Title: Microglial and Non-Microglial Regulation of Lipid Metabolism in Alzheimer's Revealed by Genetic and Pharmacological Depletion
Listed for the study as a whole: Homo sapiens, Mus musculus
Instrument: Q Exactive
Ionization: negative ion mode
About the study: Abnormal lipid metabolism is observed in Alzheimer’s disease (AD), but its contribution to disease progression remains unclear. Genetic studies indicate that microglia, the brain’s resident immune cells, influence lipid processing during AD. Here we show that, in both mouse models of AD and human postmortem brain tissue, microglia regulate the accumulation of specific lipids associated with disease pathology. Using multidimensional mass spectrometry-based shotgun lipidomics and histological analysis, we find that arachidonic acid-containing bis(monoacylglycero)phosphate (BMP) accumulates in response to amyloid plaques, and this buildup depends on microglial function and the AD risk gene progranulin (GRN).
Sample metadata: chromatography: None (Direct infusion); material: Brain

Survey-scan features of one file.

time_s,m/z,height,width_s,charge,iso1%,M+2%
152,554.951,8.2e4,15,-,-,-
153,942.923,1.1e5,43,-,-,-
153,741.500,1.1e5,14,-,-,-
153,843.590,8.6e4,14,-,-,-
153,604.513,8.5e4,16,-,-,-
154,838.537,9.2e4,6,-,-,-
154,864.612,9.2e4,8,-,-,-
154,819.571,9.1e4,16,-,-,-
154,745.415,8.9e4,7,-,-,-
155,628.380,1.1e5,48,-,-,-
155,759.470,1.1e5,18,-,-,-
155,815.722,9.1e4,49,-,-,-
155,910.934,8.4e4,7,-,-,-
156,904.513,1.2e5,21,-,-,-
156,860.470,9.8e4,12,-,-,-
156,702.541,9.6e4,13,-,-,-
156,815.516,8.9e4,6,-,-,-
156,810.596,8.2e4,7,-,-,-
156,858.550,1.1e5,61,-,-,-
156,824.527,1.0e5,34,-,-,-
157,659.517,1.3e5,82,-,-,-
157,916.506,1.2e5,34,-,-,-
157,889.668,9.4e4,19,-,-,-
157,742.937,8.5e4,8,-,-,-
157,833.502,8.4e4,14,-,-,-
157,848.562,9.3e4,6,-,-,-
157,783.568,8.7e4,16,-,-,-
158,852.524,1.1e5,9,-,-,-
158,715.564,9.6e4,9,-,-,-
158,809.562,9.5e4,12,-,-,-
159,852.638,8.4e4,9,-,-,-
160,856.514,9.7e4,5,-,-,-
160,865.667,9.2e4,4,-,-,-
160,632.445,9.1e4,17,-,-,-
160,776.495,8.2e4,9,-,-,-
160,754.549,8.1e4,11,-,-,-
161,748.524,6.6e5,82,-,-,-
161,787.526,4.9e5,51,-,-,-
161,795.531,1.4e5,23,-,-,-
161,810.596,1.0e5,7,-,-,-
161,911.463,9.7e4,4,-,-,-
161,844.483,9.3e4,6,-,-,-
161,770.566,9.1e4,4,-,-,-
161,886.441,9.1e4,18,-,-,-
161,776.477,1.2e5,13,-,-,-
162,802.493,1.0e5,7,-,-,-
162,772.581,9.3e4,27,-,-,-
162,923.609,9.2e4,6,-,-,-
162,886.503,8.3e4,12,-,-,-
162,609.947,9.0e4,9,-,-,-
162,768.455,8.7e4,10,-,-,-
162,873.593,8.2e4,16,-,-,-
162,642.943,8.1e4,6,-,-,-
164,953.835,9.2e4,10,-,-,-
164,892.926,8.1e4,11,-,-,-
164,718.528,1.4e5,12,-,-,-
164,820.640,8.3e4,10,-,-,-
165,791.596,8.9e4,6,-,-,-
165,876.482,9.1e4,13,-,-,-
166,890.680,1.1e5,43,-,-,-
167,760.945,8.4e4,4,-,-,-
167,820.539,8.2e4,9,-,-,-
169,923.608,1.1e5,10,-,-,-
169,877.668,9.7e4,6,-,-,-
169,795.593,9.7e4,8,-,-,-
170,810.596,8.1e4,8,-,-,-
171,830.624,1.1e5,69,-,-,-
171,870.618,8.8e4,10,-,-,-
171,798.555,6.7e5,17,-,-,-
171,856.496,1.3e5,42,-,-,-
171,746.557,1.1e5,8,-,-,-
171,770.566,1.0e5,17,-,-,-
171,809.562,9.8e4,11,-,-,-
172,880.607,1.5e5,17,-,-,-
172,879.497,1.0e5,11,-,-,-
172,802.493,8.9e4,7,-,-,-
172,753.559,8.3e4,4,-,-,-
172,831.485,8.3e4,6,-,-,-
173,780.511,3.1e5,5,-,-,-
173,776.495,1.3e5,23,-,-,-
173,702.541,1.1e5,29,1,69,-
173,501.279,1.0e5,85,-,-,-
173,604.476,9.7e4,13,-,-,-
173,861.546,9.6e4,13,-,-,-
173,632.445,8.8e4,6,-,-,-
173,604.513,8.4e4,8,-,-,-
173,592.946,1.1e5,5,-,-,-
173,715.563,9.6e4,8,-,-,-
173,742.937,8.9e4,9,-,-,-
173,892.926,8.8e4,14,-,-,-
175,832.540,1.1e5,5,-,-,-
175,826.936,1.1e5,30,-,-,-
175,820.539,1.1e5,11,-,-,-
175,838.536,1.0e5,23,-,-,-
175,944.507,1.2e5,57,-,-,-
175,856.514,9.7e4,19,-,-,-
175,904.594,8.5e4,4,-,-,-
176,884.470,1.1e5,31,-,-,-
176,776.939,8.6e4,14,-,-,-
176,793.555,1.8e5,8,-,-,-
177,866.515,1.3e5,48,-,-,-
177,718.532,1.1e5,6,-,-,-
177,820.602,1.0e5,7,-,-,-
177,919.596,9.9e4,20,-,-,-
177,776.477,9.5e4,13,-,-,-
177,945.502,8.7e4,7,-,-,-
178,822.558,2.1e5,11,-,-,-
178,754.512,1.4e5,27,-,-,-
178,641.525,9.5e4,21,-,-,-
178,906.592,8.8e4,9,-,-,-
178,632.445,8.1e4,10,-,-,-
178,843.590,8.5e4,4,-,-,-
179,793.545,1.2e5,5,-,-,-
179,837.472,1.1e5,28,-,-,-
179,898.505,1.1e5,6,-,-,-
179,916.506,9.5e4,30,-,-,-
179,542.949,8.6e4,4,-,-,-
179,810.941,8.4e4,15,-,-,-
180,787.526,4.6e5,19,-,-,-
180,904.513,1.2e5,21,-,-,-
180,754.549,9.8e4,12,-,-,-
180,628.380,9.4e4,23,-,-,-
180,768.456,9.0e4,32,-,-,-
180,876.482,8.4e4,7,-,-,-
180,629.373,8.2e4,13,-,-,-
181,772.581,1.1e5,7,-,-,-
181,659.944,1.1e5,9,-,-,-
181,824.350,8.5e4,7,-,-,-
181,848.562,8.3e4,14,-,-,-
182,851.522,1.2e5,8,-,-,-
182,778.534,8.1e4,5,-,-,-
183,798.555,5.8e5,11,-,-,-
183,844.483,8.6e4,16,-,-,-
183,692.939,9.4e4,16,-,-,-
183,718.527,9.2e4,9,-,-,-
183,792.933,9.1e4,9,-,-,-
184,876.932,1.2e5,34,-,-,-
184,500.252,9.2e4,10,-,-,-
184,730.562,1.1e5,17,-,-,-
185,906.592,9.1e4,5,-,-,-
185,822.478,8.4e4,8,-,-,-
185,783.529,1.2e5,122,-,-,-
186,953.835,1.4e5,12,-,-,-
186,772.581,1.2e5,21,-,-,-
186,509.953,9.2e4,5,-,-,-
186,833.502,9.1e4,17,-,-,-
186,900.482,8.7e4,4,-,-,-
187,746.556,1.3e5,19,-,-,-
188,609.947,1.0e5,9,-,-,-
188,848.562,8.5e4,2,-,-,-
189,768.513,2.1e5,4,-,-,-
189,776.477,8.2e4,9,-,-,-
189,793.555,1.4e5,6,-,-,-
189,783.568,1.0e5,31,-,-,-
189,726.942,9.9e4,20,-,-,-
189,715.564,9.9e4,13,-,-,-
189,802.494,8.9e4,19,-,-,-
190,851.520,8.3e4,4,-,-,-
190,879.497,9.5e4,7,-,-,-
190,876.482,8.6e4,5,-,-,-
191,903.521,8.9e4,13,-,-,-
191,798.556,5.3e5,7,-,-,-
191,793.551,1.4e5,4,-,-,-
191,852.524,1.1e5,12,-,-,-
191,770.566,1.1e5,13,-,-,-
191,641.524,8.6e4,17,-,-,-
192,923.609,9.0e4,18,-,-,-
192,659.944,8.8e4,7,-,-,-
192,778.533,8.3e4,13,-,-,-
193,892.926,1.2e5,21,-,-,-
193,754.549,9.7e4,14,-,-,-
194,798.555,5.4e5,2,-,-,-
194,787.527,4.4e5,6,-,-,-
194,650.400,1.0e5,9,-,-,-
194,824.527,9.1e4,25,-,-,-
194,886.920,8.2e4,11,-,-,-
194,822.558,2.4e5,33,-,-,-
194,776.939,1.1e5,23,-,-,-
194,753.559,1.0e5,18,-,-,-
194,676.945,1.0e5,6,-,-,-
194,833.502,9.7e4,5,-,-,-
194,893.617,9.2e4,18,-,-,-
194,759.470,8.6e4,6,-,-,-
195,886.441,1.0e5,34,-,-,-
195,953.835,9.4e4,6,-,-,-
195,866.515,9.4e4,7,-,-,-
195,846.478,8.5e4,3,-,-,-
195,876.932,1.2e5,21,-,-,-
195,681.500,1.1e5,30,-,-,-
196,592.946,1.0e5,6,-,-,-
196,847.502,9.8e4,54,-,-,-
197,808.678,8.9e4,3,-,-,-
197,798.555,5.2e5,8,-,-,-
197,554.951,1.2e5,39,-,-,-
197,609.946,1.1e5,6,-,-,-
197,591.400,8.5e4,15,-,-,-
198,877.668,9.0e4,9,-,-,-
198,845.606,1.3e5,24,-,-,-
198,526.954,8.9e4,10,-,-,-
199,793.554,1.7e5,13,-,-,-
199,904.513,1.1e5,28,-,-,-
199,590.497,8.5e4,4,-,-,-
199,640.343,8.1e4,6,-,-,-
200,837.472,9.6e4,13,-,-,-
201,903.520,1.0e5,8,-,-,-
201,599.317,8.9e4,10,-,-,-
201,810.596,8.8e4,31,-,-,-
201,846.477,9.2e4,9,-,-,-
201,810.941,8.5e4,6,-,-,-
203,787.526,4.3e5,10,-,-,-
203,921.845,1.3e5,16,-,-,-
203,754.549,9.4e4,3,-,-,-
203,868.946,8.4e4,9,-,-,-
203,798.555,6.3e5,10,-,-,-
203,752.556,1.7e5,39,-,-,-
203,832.540,1.4e5,12,-,-,-
203,910.934,1.0e5,8,-,-,-
203,847.502,9.2e4,8,-,-,-
204,592.946,1.2e5,10,-,-,-
204,604.476,9.8e4,6,-,-,-
204,820.639,9.6e4,17,-,-,-
205,760.945,1.1e5,16,-,-,-
205,501.279,9.7e4,17,-,-,-
205,500.252,9.1e4,14,-,-,-
205,628.380,1.3e5,25,-,-,-
205,870.618,1.1e5,50,-,-,-
205,768.456,1.0e5,9,-,-,-
205,876.483,9.6e4,14,-,-,-
205,770.566,9.0e4,5,-,-,-
205,629.374,8.8e4,2,-,-,-
206,843.590,1.1e5,8,-,-,-
206,783.568,1.0e5,26,-,-,-
206,890.680,9.0e4,12,-,-,-
206,809.562,8.5e4,8,-,-,-
206,740.424,8.3e4,4,-,-,-
206,856.495,8.1e4,3,-,-,-
207,730.562,1.3e5,13,-,-,-
207,795.531,1.2e5,27,-,-,-
207,820.602,1.0e5,29,-,-,-
207,856.515,9.6e4,10,-,-,-
207,655.504,8.5e4,6,-,-,-
207,849.593,1.1e5,64,-,-,-
207,923.608,9.5e4,6,-,-,-
207,526.954,8.4e4,7,-,-,-
208,718.533,1.5e5,25,-,-,-
208,823.539,1.1e5,3,-,-,-
208,898.505,9.5e4,9,-,-,-
208,787.526,4.7e5,5,-,-,-
208,760.582,1.1e5,43,-,-,-
209,746.556,1.2e5,18,-,-,-
209,844.483,9.2e4,23,-,-,-
209,852.524,9.4e4,6,-,-,-
210,820.539,9.0e4,16,-,-,-
210,776.495,8.8e4,8,-,-,-
211,626.525,8.3e4,18,-,-,-
211,919.596,8.1e4,6,-,-,-
212,787.526,4.6e5,18,-,-,-
212,832.517,1.5e5,4,-,-,-
212,851.523,1.1e5,4,-,-,-
212,879.497,1.0e5,23,-,-,-
212,903.520,9.2e4,5,-,-,-
212,753.559,8.8e4,7,-,-,-
212,754.548,8.6e4,7,-,-,-
213,838.536,1.3e5,30,-,-,-
213,772.580,9.1e4,7,-,-,-
213,778.533,8.9e4,4,-,-,-
213,910.934,8.9e4,7,-,-,-
214,655.504,8.3e4,6,-,-,-
215,856.496,1.3e5,7,-,-,-
215,732.551,1.2e5,60,-,-,-
215,886.441,1.1e5,5,-,-,-
215,501.279,9.3e4,4,-,-,-
216,609.947,1.4e5,16,-,-,-
216,892.926,8.1e4,4,-,-,-
216,887.844,9.3e4,24,-,-,-
216,738.537,8.9e4,4,-,-,-
216,776.477,8.8e4,15,-,-,-
217,798.556,5.6e5,24,-,-,-
217,718.533,1.2e5,14,-,-,-
217,843.590,1.0e5,8,-,-,-
218,726.942,9.2e4,13,-,-,-
218,715.564,1.1e5,18,-,-,-
219,659.943,1.2e5,6,-,-,-
219,632.445,9.3e4,13,-,-,-
219,876.482,9.1e4,7,-,-,-
219,877.669,8.6e4,7,-,-,-
219,795.531,1.1e5,4,-,-,-
219,858.654,1.1e5,18,-,-,-
219,730.562,9.8e4,14,-,-,-
219,874.604,9.6e4,7,-,-,-
219,851.521,9.2e4,9,-,-,-
219,819.609,8.4e4,6,-,-,-
219,629.373,8.1e4,4,-,-,-
220,542.949,9.8e4,10,-,-,-
220,919.596,1.1e5,14,-,-,-
220,714.504,9.5e4,9,-,-,-
220,568.436,8.9e4,17,-,-,-
220,890.680,8.8e4,10,-,-,-
221,802.494,1.1e5,7,-,-,-
221,904.594,8.6e4,3,-,-,-
222,702.541,1.3e5,21,-,-,-
222,795.593,1.2e5,7,-,-,-
222,754.549,8.7e4,10,-,-,-
222,501.279,8.5e4,15,-,-,-
222,741.500,8.9e4,12,-,-,-
222,861.545,8.8e4,12,-,-,-
223,866.515,1.3e5,27,-,-,-
223,526.954,8.5e4,8,-,-,-
224,838.633,1.5e5,5,-,-,-
224,770.566,9.3e4,13,-,-,-
224,900.482,1.2e5,10,-,-,-
224,916.507,1.0e5,28,-,-,-
225,832.540,1.0e5,4,-,-,-
225,808.678,8.3e4,6,-,-,-
225,820.602,1.2e5,17,-,-,-
225,898.505,1.2e5,16,-,-,-
225,858.655,1.1e5,12,-,-,-
225,819.571,9.9e4,7,-,-,-
225,500.252,8.6e4,11,-,-,-
225,753.559,8.3e4,3,-,-,-
226,702.541,9.6e4,3,-,-,-
226,843.590,8.6e4,8,-,-,-
227,870.925,1.0e5,18,-,-,-
228,768.513,1.8e5,4,-,-,-
228,659.944,1.2e5,8,-,-,-
228,884.470,1.1e5,20,-,-,-
228,886.441,1.0e5,4,-,-,-
228,818.579,1.0e5,78,-,-,-
228,903.520,8.8e4,12,-,-,-
228,804.934,8.6e4,5,-,-,-
229,787.527,4.3e5,8,-,-,-
229,542.949,1.1e5,7,-,-,-
229,870.618,1.0e5,5,-,-,-
229,760.944,9.2e4,9,-,-,-
229,887.844,8.4e4,6,-,-,-
229,604.476,8.1e4,3,-,-,-
230,809.562,1.1e5,8,-,-,-
230,759.470,8.9e4,5,-,-,-
230,599.317,8.5e4,9,-,-,-
231,893.617,1.0e5,4,-,-,-
231,860.470,9.4e4,10,-,-,-
231,868.946,1.1e5,22,-,-,-
231,726.942,9.2e4,11,-,-,-
232,778.534,9.0e4,4,-,-,-
232,641.525,8.8e4,7,-,-,-
232,916.506,8.3e4,4,-,-,-
233,846.478,1.4e5,10,-,-,-
233,877.669,9.4e4,7,-,-,-
233,884.470,9.2e4,3,-,-,-
234,856.496,1.2e5,4,-,-,-
234,807.504,8.1e4,6,-,-,-
235,730.562,1.0e5,7,-,-,-
235,776.939,9.7e4,5,-,-,-
235,604.476,9.0e4,7,-,-,-
235,640.343,8.1e4,5,-,-,-
236,572.478,1.1e5,28,-,-,-
236,500.252,8.3e4,3,-,-,-
236,890.680,8.4e4,7,-,-,-
236,852.524,8.2e4,6,-,-,-
237,879.497,9.6e4,13,-,-,-
